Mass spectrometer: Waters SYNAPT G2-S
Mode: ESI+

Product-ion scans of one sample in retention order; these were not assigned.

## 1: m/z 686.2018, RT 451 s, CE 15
{207.0324, 77}
{221.0834, 62}
{267.0012, 26}
{281.0518, 28}
{282.0528, 27}
{283.0486, 31}
{326.9831, 29}
{341.0182, 38}
{341.0241, 57}
{342.0156, 100}
{343.0114, 61}
{355.0719, 46}
{356.0742, 26}
{360.0789, 26}
{430.0891, 34}
{444.0627, 28}
{491.0673, 24}
{644.3777, 30}

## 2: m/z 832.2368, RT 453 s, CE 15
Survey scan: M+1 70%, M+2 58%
{147.0701, 11}
{207.0311, 21}
{221.0810, 14}
{221.0896, 31}
{222.0875, 10}
{266.9949, 14}
{267.0009, 26}
{281.0514, 81}
{282.0486, 17}
{282.0570, 14}
{341.0161, 36}
{342.0180, 13}
{355.0690, 100}
{356.0703, 42}
{357.0669, 10}
{415.0270, 13}
{429.0881, 12}
{832.2318, 11}

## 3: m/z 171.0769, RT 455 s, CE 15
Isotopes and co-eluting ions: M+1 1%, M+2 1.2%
{118.0683, 92}
{125.0691, 40}
{136.9881, 100}
{156.1053, 53}

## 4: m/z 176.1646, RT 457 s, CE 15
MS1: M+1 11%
{104.9687, 16}
{110.8735, 31}
{116.0693, 18}
{117.9050, 40}
{122.0981, 27}
{127.0537, 24}
{130.1671, 37}
{130.8367, 20}
{134.9756, 19}
{138.0583, 22}
{146.0862, 22}
{148.1113, 26}
{160.9011, 35}
{161.1451, 16}
{161.8932, 29}
{168.0923, 31}
{172.0033, 18}
{176.1660, 100}

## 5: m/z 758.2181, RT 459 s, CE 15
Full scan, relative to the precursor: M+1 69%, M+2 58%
{147.0652, 33}
{184.0730, 34}
{207.0325, 18}
{221.0856, 33}
{266.9991, 9}
{281.0503, 100}
{282.0501, 38}
{324.9853, 9}
{326.9604, 9}
{341.0187, 37}
{342.0155, 19}
{343.0165, 9}
{355.0687, 11}
{415.0378, 16}
{429.0898, 19}
{430.0892, 12}
{503.1109, 10}
{758.2139, 13}

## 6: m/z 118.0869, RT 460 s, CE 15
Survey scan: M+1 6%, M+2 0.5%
{100.9395, 3}
{101.0585, 5}
{105.0180, 2}
{105.0583, 2}
{107.8634, 2}
{118.0866, 100}

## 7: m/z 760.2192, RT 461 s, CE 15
{136.9998, 59}
{147.0655, 39}
{184.0745, 100}
{207.0298, 14}
{221.0855, 31}
{281.0454, 57}
{281.0517, 99}
{282.0529, 52}
{283.0460, 67}
{283.0513, 19}
{326.9676, 16}
{327.9646, 17}
{341.0175, 54}
{342.0182, 30}
{343.0108, 14}
{355.0722, 14}
{417.0310, 17}
{429.0787, 15}

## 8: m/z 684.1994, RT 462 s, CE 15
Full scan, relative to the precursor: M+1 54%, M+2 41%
{147.0667, 28}
{149.0462, 13}
{185.9600, 35}
{207.0314, 50}
{221.0853, 42}
{225.0398, 10}
{266.9983, 23}
{281.0519, 38}
{324.9871, 18}
{341.0177, 100}
{342.0194, 35}
{343.0183, 15}
{355.0684, 50}
{429.0844, 38}
{429.0961, 13}
{430.0837, 22}
{430.0917, 11}
{684.1946, 15}

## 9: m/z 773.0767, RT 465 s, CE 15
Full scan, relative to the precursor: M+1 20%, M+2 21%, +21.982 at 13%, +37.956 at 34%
{148.0042, 100}
{168.9671, 5}
{273.0184, 64}
{275.0121, 4}
{392.8501, 4}
{398.0278, 22}
{398.0363, 21}
{398.4763, 4}
{400.0242, 8}
{400.0413, 4}
{513.7722, 4}
{523.0401, 11}
{523.0535, 6}
{525.0416, 4}
{547.1122, 4}
{560.5283, 3}
{626.5854, 4}
{769.0800, 4}

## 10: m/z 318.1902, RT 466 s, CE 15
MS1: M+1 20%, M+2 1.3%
{119.0749, 40}
{139.0745, 33}
{144.1011, 100}
{154.9333, 33}
{178.7992, 39}
{183.0913, 28}
{184.8255, 43}
{188.1381, 46}
{205.1684, 43}
{217.1055, 83}
{242.1099, 46}
{253.9464, 37}
{264.1203, 36}
{273.1661, 46}
{281.0481, 65}
{290.2932, 40}
{300.1564, 37}
{305.1849, 36}

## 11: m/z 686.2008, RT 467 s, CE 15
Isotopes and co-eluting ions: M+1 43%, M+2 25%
{147.0661, 26}
{185.9613, 100}
{207.0344, 41}
{209.0282, 25}
{221.0847, 54}
{281.0487, 34}
{310.9627, 33}
{341.0165, 39}
{342.0232, 34}
{343.0142, 45}
{355.0742, 21}
{429.0930, 47}
{430.0819, 23}
{430.0895, 33}
{431.0912, 54}
{432.0786, 21}
{435.9919, 22}
{686.1998, 21}

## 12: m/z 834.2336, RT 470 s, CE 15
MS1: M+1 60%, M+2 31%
{185.9599, 30}
{207.0309, 23}
{221.0866, 55}
{222.0825, 28}
{266.9978, 16}
{281.0514, 53}
{282.0513, 45}
{283.0466, 16}
{332.9576, 19}
{334.9509, 37}
{341.0150, 32}
{355.0620, 28}
{355.0706, 100}
{356.0694, 67}
{357.0681, 66}
{400.9849, 18}
{401.9846, 17}
{457.9684, 16}
